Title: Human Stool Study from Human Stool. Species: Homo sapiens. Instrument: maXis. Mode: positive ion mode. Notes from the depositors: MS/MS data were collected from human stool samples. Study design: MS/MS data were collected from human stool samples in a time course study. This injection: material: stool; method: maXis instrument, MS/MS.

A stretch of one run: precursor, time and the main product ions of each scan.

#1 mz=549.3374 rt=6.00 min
DOMINANT: 299.1722 / 300.1790
MAJOR: 301.1830 / 549.3378
MINOR: 285.1555 / 424.2524 / 425.2609 / 426.2657
TRACE: 126.0876 / 302.1855

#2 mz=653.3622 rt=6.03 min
DOMINANT: 653.3652
MAJOR: 122.0682 / 180.0970
MINOR: 123.0776 / 317.1071 / 361.1264 / 452.1277 / 461.1354 / 496.1099 / 651.3492

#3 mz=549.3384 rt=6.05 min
DOMINANT: 300.1802
MAJOR: 299.1723 / 549.3372
MINOR: 301.1835 / 424.2542 / 425.2616 / 426.2660
TRACE: 227.1509 / 285.1565 / 302.1861

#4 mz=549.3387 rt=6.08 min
DOMINANT: 300.1802
MAJOR: 299.1723
MINOR: 301.1833 / 424.2546 / 425.2620 / 426.2665 / 549.3378
TRACE: 227.1519 / 285.1561 / 302.1853

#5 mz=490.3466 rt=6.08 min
DOMINANT: 273.2180 / 430.3282
MAJOR: 383.2895 / 412.3131 / 431.3285 / 472.3396 / 490.3474
MINOR: 161.0908 / 161.1302 / 384.2918

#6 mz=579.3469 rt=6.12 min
DOMINANT: 422.2379
MAJOR: 255.1464 / 300.1756 / 423.2466 / 424.2566 / 436.1703 / 455.2711 / 547.3159 / 561.2496
MINOR: 168.0995

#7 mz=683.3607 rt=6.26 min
DOMINANT: 266.1007
MAJOR: 180.0989 / 194.1166 / 303.1696
MINOR: 126.0886 / 165.0216 / 176.1017 / 204.0991 / 222.1084 / 319.1997

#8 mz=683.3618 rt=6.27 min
DOMINANT: 266.1016
MAJOR: 194.1159 / 268.1119
MINOR: 133.0838 / 180.1003 / 204.1010 / 250.1047 / 267.1040 / 303.1703 / 391.1829

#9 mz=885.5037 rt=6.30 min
DOMINANT: 885.5085
MAJOR: 180.1007 / 343.1619 / 468.2451 / 591.3134 / 760.4160 / 883.4886
MINOR: 593.3259 / 761.4008 / 761.4370

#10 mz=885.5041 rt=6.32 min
DOMINANT: 885.5077
MAJOR: 343.1607 / 593.3323 / 883.4871
MINOR: 468.2458 / 469.2448 / 591.3107 / 592.3069 / 760.4318 / 761.4227

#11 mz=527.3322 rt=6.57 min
DOMINANT: 527.3342
MINOR: 159.1170 / 166.0862 / 168.1032 / 180.1019 / 285.1130 / 311.1381 / 397.2242 / 455.2784 / 525.2855

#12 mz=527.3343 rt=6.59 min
DOMINANT: 527.3347
MINOR: 112.0807 / 133.0836 / 177.1137 / 180.1054 / 205.1534 / 239.1472 / 245.1479 / 396.2986 / 525.2842

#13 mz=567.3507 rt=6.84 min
DOMINANT: 180.1005
MINOR: 131.0890 / 168.1016 / 181.1087 / 192.1035 / 277.1031 / 303.1674 / 305.1861 / 528.3441 / 565.3792

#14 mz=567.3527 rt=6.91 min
DOMINANT: 180.1011
MINOR: 181.1044 / 305.1857 / 527.3326
TRACE: 126.0891 / 135.1166 / 182.1041 / 303.1675 / 306.1894 / 412.3234

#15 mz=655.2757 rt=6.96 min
DOMINANT: 655.2761
MINOR: 133.0994
TRACE: 180.0970 / 226.0731 / 289.1667 / 303.1625 / 305.1849 / 449.2787 / 509.6936 / 512.1943

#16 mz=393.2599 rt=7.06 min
DOMINANT: 393.2572
MAJOR: 159.1166
MINOR: 155.0703 / 223.1628 / 313.1962 / 331.2268 / 332.2249 / 333.2359 / 355.2581 / 391.2444

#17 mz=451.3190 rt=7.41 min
DOMINANT: 141.0654
MAJOR: 449.2462 / 451.3152
MINOR: 109.1013 / 112.0765 / 157.0988 / 227.1455 / 243.1768 / 300.1590 / 405.3164

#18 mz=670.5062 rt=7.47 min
DOMINANT: 670.5092
MINOR: 180.1032 / 212.2326 / 388.3405 / 389.3511 / 432.3777 / 476.3985 / 520.4251 / 521.4379 / 536.2060

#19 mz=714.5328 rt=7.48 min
DOMINANT: 714.5332
MINOR: 180.1046 / 388.3433 / 413.2650 / 432.3686 / 433.3636 / 476.3947 / 520.4190 / 564.4590 / 644.1776

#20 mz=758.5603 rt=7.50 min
DOMINANT: 758.5632
MAJOR: 393.2572
MINOR: 120.0806 / 180.1010 / 289.2139 / 432.3695 / 476.3909 / 520.4109 / 608.4648 / 743.2235

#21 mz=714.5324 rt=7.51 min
DOMINANT: 714.5344
MINOR: 173.1326 / 183.1522 / 297.1357 / 321.2355 / 388.3449 / 476.3935 / 520.4183 / 564.4362 / 589.2382

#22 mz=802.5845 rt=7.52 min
DOMINANT: 413.2644 / 802.5845
MINOR: 130.0645 / 136.0778 / 156.0721 / 301.1752 / 414.2660 / 477.3871 / 520.4363 / 565.4324

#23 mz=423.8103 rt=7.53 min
DOMINANT: 263.0794
MAJOR: 300.2867 / 308.2577
MINOR: 159.1164 / 242.2156 / 251.0024 / 262.2534 / 282.0971 / 309.2639 / 344.3206

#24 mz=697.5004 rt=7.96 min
DOMINANT: 413.2649
MAJOR: 307.2214 / 414.2682
MINOR: 411.2484
TRACE: 308.2254 / 361.1980 / 410.2602 / 412.2554 / 415.2719 / 431.2719

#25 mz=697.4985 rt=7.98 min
DOMINANT: 413.2644
MAJOR: 307.2219 / 411.2484 / 414.2692
MINOR: 308.2259 / 412.2497
TRACE: 307.2877 / 361.2355 / 415.2734 / 432.2819

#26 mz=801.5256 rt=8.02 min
DOMINANT: 411.2496 / 413.2642
MAJOR: 412.2521
MINOR: 373.2693 / 414.2668
TRACE: 355.2579 / 374.2798 / 391.2829 / 413.3428 / 415.2717

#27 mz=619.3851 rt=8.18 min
DOMINANT: 122.0707 / 540.0028 / 619.3868
MINOR: 283.1208 / 455.9871 / 475.9880 / 477.9885 / 558.0184 / 583.3684 / 584.3726

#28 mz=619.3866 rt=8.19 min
DOMINANT: 122.0695 / 619.3853
MAJOR: 477.9893 / 540.0062
MINOR: 123.0775 / 139.0953 / 283.1263 / 393.9655 / 475.9926 / 559.3532

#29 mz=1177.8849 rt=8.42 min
DOMINANT: 357.2781
MAJOR: 358.2820
MINOR: 155.0706 / 339.2700 / 375.2871 / 376.2905 / 785.5278 / 785.5873 / 786.5945
TRACE: 359.2868

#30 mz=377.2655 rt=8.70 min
DOMINANT: 375.2469 / 377.2626
MINOR: 147.1131 / 161.1336 / 175.1432 / 201.1661 / 215.1906 / 295.1803 / 315.2227 / 343.1548

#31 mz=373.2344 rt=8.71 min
DOMINANT: 161.1308 / 171.1156 / 315.2299 / 373.2386
MAJOR: 157.1054 / 159.1135 / 213.1624 / 337.2578 / 355.2638 / 356.2637

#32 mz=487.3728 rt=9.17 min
DOMINANT: 487.3741
MINOR: 93.0704 / 122.1018 / 179.0875 / 182.1557 / 219.0866 / 239.1690 / 254.1649 / 267.1646 / 379.3104

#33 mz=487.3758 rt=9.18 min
DOMINANT: 487.3720
MINOR: 159.1175 / 171.0682 / 175.1516 / 180.1093 / 183.0960 / 248.0981 / 331.2033 / 345.1873 / 485.3174

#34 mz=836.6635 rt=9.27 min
DOMINANT: 836.6552
MAJOR: 155.0694
MINOR: 320.2179 / 341.1644 / 507.2249 / 509.3396 / 544.5470 / 563.3677 / 582.8425 / 582.9160

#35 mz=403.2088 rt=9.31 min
DOMINANT: 137.0592 / 403.2079
MAJOR: 138.0613 / 163.0744 / 177.0894 / 343.1863
MINOR: 103.0550 / 131.0493 / 261.1797 / 344.1896

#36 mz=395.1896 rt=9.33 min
DOMINANT: 137.0589
MINOR: 125.0618 / 131.0495 / 138.0651 / 145.0644 / 155.0713 / 163.0741 / 177.0915 / 261.1865 / 345.1941

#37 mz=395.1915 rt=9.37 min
DOMINANT: 137.0583
MAJOR: 131.0508 / 163.0740 / 261.1800
MINOR: 103.0563 / 141.0528 / 145.0629 / 155.0679 / 177.0885 / 229.1614

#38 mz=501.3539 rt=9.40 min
DOMINANT: 501.3569
MAJOR: 499.3734
MINOR: 107.0821 / 118.0786 / 123.0471 / 179.0144 / 191.0368 / 219.0983 / 375.9150 / 499.3369

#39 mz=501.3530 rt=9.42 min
DOMINANT: 501.3519
MINOR: 155.0705 / 191.1499 / 267.1839 / 325.2096 / 337.2637 / 340.1790 / 445.2626 / 499.3304 / 499.3773

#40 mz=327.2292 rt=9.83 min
DOMINANT: 327.2277
MINOR: 109.1003 / 135.0836 / 135.1159 / 137.0963 / 145.1024 / 150.1376 / 163.0090 / 205.0920 / 325.2164

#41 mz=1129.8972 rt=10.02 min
DOMINANT: 359.2941
MAJOR: 360.2979
MINOR: 323.2764 / 341.2831
TRACE: 149.1318 / 195.1374 / 209.1546 / 223.1710 / 342.2858 / 361.2980

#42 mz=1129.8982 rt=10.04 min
DOMINANT: 359.2936
MINOR: 323.2745 / 341.2837 / 360.2972
TRACE: 163.1484 / 209.1540 / 223.1670 / 237.1840 / 249.1866 / 342.2859

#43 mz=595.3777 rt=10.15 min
DOMINANT: 595.3782
MINOR: 173.1222 / 198.0952 / 301.1380 / 319.2218 / 345.1806 / 346.1922 / 470.2683 / 471.2634 / 575.3704

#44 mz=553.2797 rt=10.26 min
DOMINANT: 553.2787
MINOR: 357.2738 / 413.2075 / 479.2375 / 509.2508 / 509.3976 / 510.2538 / 526.2825 / 551.2661 / 551.3580

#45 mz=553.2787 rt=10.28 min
DOMINANT: 553.2757
MINOR: 277.2123 / 449.2554 / 480.2329 / 481.2774 / 509.2482 / 510.2549 / 525.2763 / 535.2687 / 551.3540

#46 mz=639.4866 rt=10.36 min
DOMINANT: 337.2709 / 339.2197 / 357.2299
MAJOR: 323.2541 / 358.2350 / 375.2390
MINOR: 321.2085 / 338.2734 / 340.2234 / 639.4850

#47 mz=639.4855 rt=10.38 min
DOMINANT: 337.2681 / 339.2194 / 357.2301
MAJOR: 323.2562 / 375.2390
MINOR: 321.2108 / 338.2733 / 340.2222 / 358.2337 / 639.4866

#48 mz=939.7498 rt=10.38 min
DOMINANT: 639.4860
MAJOR: 357.2310 / 640.4892
MINOR: 339.2188 / 358.2355 / 375.2408 / 641.4896
TRACE: 340.2239 / 376.2439 / 637.4651

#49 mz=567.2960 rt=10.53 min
DOMINANT: 567.2955
MINOR: 327.2238
TRACE: 133.0880 / 159.1267 / 301.1352 / 323.2484 / 479.2413 / 508.2835 / 538.3261 / 565.3295

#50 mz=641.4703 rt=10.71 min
DOMINANT: 343.2205
MAJOR: 299.2560
MINOR: 141.1262 / 161.1324 / 281.2461 / 300.2598 / 321.2397 / 341.2039 / 344.2239 / 349.2681

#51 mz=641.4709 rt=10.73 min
DOMINANT: 343.2212
MINOR: 245.2208 / 253.2519 / 281.2458 / 299.2565 / 300.2586 / 321.2370 / 341.2085 / 344.2235 / 345.2350

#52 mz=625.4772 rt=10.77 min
DOMINANT: 327.2287
MINOR: 321.2396 / 322.2419 / 328.2326 / 622.0244 / 623.0312
TRACE: 325.2128 / 327.1583 / 329.2343 / 413.9844

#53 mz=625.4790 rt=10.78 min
DOMINANT: 327.2278
MAJOR: 321.2404 / 328.2326
MINOR: 322.2415 / 329.2383 / 622.0266
TRACE: 321.1921 / 325.2110 / 327.1559 / 623.0288

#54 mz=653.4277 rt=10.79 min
DOMINANT: 371.1878
MAJOR: 215.0551 / 321.2397 / 353.1776 / 355.1758 / 373.1882
MINOR: 337.2080 / 359.2603 / 372.1899 / 651.4239

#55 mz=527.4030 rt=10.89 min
DOMINANT: 189.1207 / 198.1251 / 358.2608 / 358.7644
MINOR: 98.9750 / 133.0827 / 177.1218 / 207.1326 / 359.2707 / 377.2303

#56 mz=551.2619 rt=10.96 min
DOMINANT: 551.2642
MAJOR: 377.2336 / 523.2690
MINOR: 98.9736 / 235.1557 / 477.2253 / 495.2699 / 524.2809 / 525.2724 / 536.2379

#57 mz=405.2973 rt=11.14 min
DOMINANT: 151.0744
MINOR: 123.0799 / 152.0793 / 176.1141 / 177.0909 / 191.1072 / 205.1171 / 343.1936 / 387.2892 / 403.2776

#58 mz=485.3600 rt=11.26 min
DOMINANT: 485.3640
MINOR: 111.1212 / 179.0333 / 217.1522 / 267.1649 / 321.2804 / 356.1945 / 439.8620 / 483.3534 / 483.4019

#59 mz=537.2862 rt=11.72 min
DOMINANT: 537.2888
MAJOR: 509.2866 / 522.2617
MINOR: 109.0297 / 316.1745 / 420.1734 / 437.2711 / 510.2994 / 510.3824 / 521.2526

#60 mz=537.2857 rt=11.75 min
DOMINANT: 537.2859
MAJOR: 509.2894
MINOR: 344.0075 / 422.2464 / 437.2783 / 446.1511 / 508.2469 / 510.2901 / 510.3574 / 522.2664
